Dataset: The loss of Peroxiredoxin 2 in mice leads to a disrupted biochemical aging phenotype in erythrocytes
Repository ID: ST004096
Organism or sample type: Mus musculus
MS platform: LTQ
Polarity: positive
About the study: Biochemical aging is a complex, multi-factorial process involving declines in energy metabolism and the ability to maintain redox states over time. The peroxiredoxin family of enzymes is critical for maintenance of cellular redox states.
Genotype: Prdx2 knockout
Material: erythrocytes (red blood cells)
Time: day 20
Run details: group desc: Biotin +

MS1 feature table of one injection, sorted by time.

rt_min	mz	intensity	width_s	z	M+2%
5.67	502.0	2.5e4	2	-	-
5.67	378.3	2.4e4	4	-	-
5.67	491.3	2.3e4	2	-	-
5.67	335.4	2.3e4	2	-	-
5.67	800.4	2.2e4	6	-	-
5.67	854.5	2.2e4	4	-	-
5.67	466.3	2.2e4	4	-	-
5.67	790.6	2.2e4	2	-	-
5.67	823.6	2.1e4	4	-	-
5.67	421.3	2.0e4	2	-	-
5.67	828.8	1.9e4	5	-	-
5.67	578.5	1.9e4	2	-	-
5.67	725.1	1.7e4	3	-	-
5.67	659.9	1.5e4	4	-	-
5.67	305.1	1.5e4	2	-	-
5.67	720.4	1.5e4	3	-	-
5.67	843.6	1.4e4	4	-	-
5.67	216.2	1.3e4	3	-	-
5.67	803.3	1.3e4	6	-	-
5.67	262.1	1.3e4	4	-	-
5.67	861.5	1.3e4	3	-	-
5.67	596.4	1.2e4	3	-	-
5.67	237.2	1.2e4	3	-	-
5.67	488.4	1.2e4	6	-	-
5.67	881.0	1.0e4	2	-	-
5.67	638.4	8.6e3	2	-	-
5.67	134.3	7.9e3	5	-	-
5.68	282.3	4.8e4	2	-	-
5.68	805.4	3.7e4	2	-	-
5.68	558.2	2.9e4	2	1	-
5.68	368.4	2.6e4	3	-	-
5.68	327.3	2.2e4	3	-	-
5.68	164.3	1.8e4	5	-	-
5.68	546.4	1.6e4	3	-	-
5.68	340.4	1.6e4	8	-	-
5.68	264.4	1.6e4	3	-	-
5.68	388.3	1.5e4	4	-	-
5.68	740.7	1.5e4	4	-	-
5.68	365.4	1.5e4	5	-	-
5.68	451.1	1.3e4	6	-	-
5.68	728.6	1.3e4	3	-	-
5.68	247.2	1.3e4	4	-	-
5.68	726.6	1.3e4	3	-	-
5.68	644.2	1.2e4	4	-	-
5.68	292.2	1.1e4	5	-	-
5.68	592.5	1.0e4	5	-	-
5.68	876.6	9.6e3	4	-	-
5.68	263.2	9.4e3	5	-	-
5.68	671.5	7.7e3	6	-	-
5.68	792.4	3.8e4	8	-	-
5.68	772.6	3.3e4	8	-	-
5.68	361.3	2.9e4	7	-	-
5.68	706.2	2.8e4	4	1	-
5.68	767.5	2.6e4	4	-	-
5.68	490.2	2.5e4	5	-	-
5.68	336.6	2.4e4	4	-	-
5.68	676.4	2.3e4	3	-	-
5.68	160.4	1.9e4	3	-	-
5.68	678.5	1.9e4	3	-	-
5.68	568.4	1.5e4	6	1	-
5.68	860.7	1.4e4	2	-	-
5.68	220.1	1.3e4	10	-	-
5.68	605.6	1.2e4	3	-	-
5.68	873.5	1.2e4	4	-	-
5.68	581.3	1.2e4	3	-	-
5.68	290.1	1.1e4	8	-	-
5.68	609.9	1.0e4	4	-	-
5.68	305.4	8.0e3	3	-	-
5.68	573.6	7.2e3	5	-	-
5.69	770.5	4.2e4	6	-	-
5.69	798.5	3.3e4	5	-	-
5.69	780.6	3.0e4	3	-	-
5.69	767.1	2.9e4	4	-	-
5.69	769.2	2.8e4	4	-	-
5.69	790.2	2.1e4	2	-	-
5.69	303.2	1.6e4	8	-	-
5.69	379.3	1.5e4	4	-	-
5.69	828.4	1.4e4	3	-	-
5.69	550.3	1.2e4	7	-	-
5.69	252.2	1.2e4	3	-	-
5.69	248.2	1.1e4	4	-	-
5.69	700.5	1.1e4	3	-	-
5.70	482.3	3.9e4	3	-	-
5.70	773.7	3.3e4	4	1	-
5.70	766.3	2.9e4	5	-	-
5.70	483.3	2.4e4	4	-	-
5.70	819.8	2.4e4	6	-	-
5.70	622.4	2.3e4	3	-	-
5.70	580.4	1.3e4	4	-	-
5.70	249.3	1.1e4	4	-	-
5.70	689.5	1.1e4	2	-	-
5.70	176.2	1.0e4	7	-	-
5.70	698.3	8.7e3	4	-	-
5.70	664.4	8.0e3	4	-	-
5.70	508.3	3.0e4	2	1	-
5.70	436.1	2.1e4	7	-	-
5.70	243.2	1.1e4	3	-	-
5.70	696.8	9.2e3	4	-	-
5.71	228.1	1.5e4	4	-	-
5.71	672.5	1.4e4	6	-	-
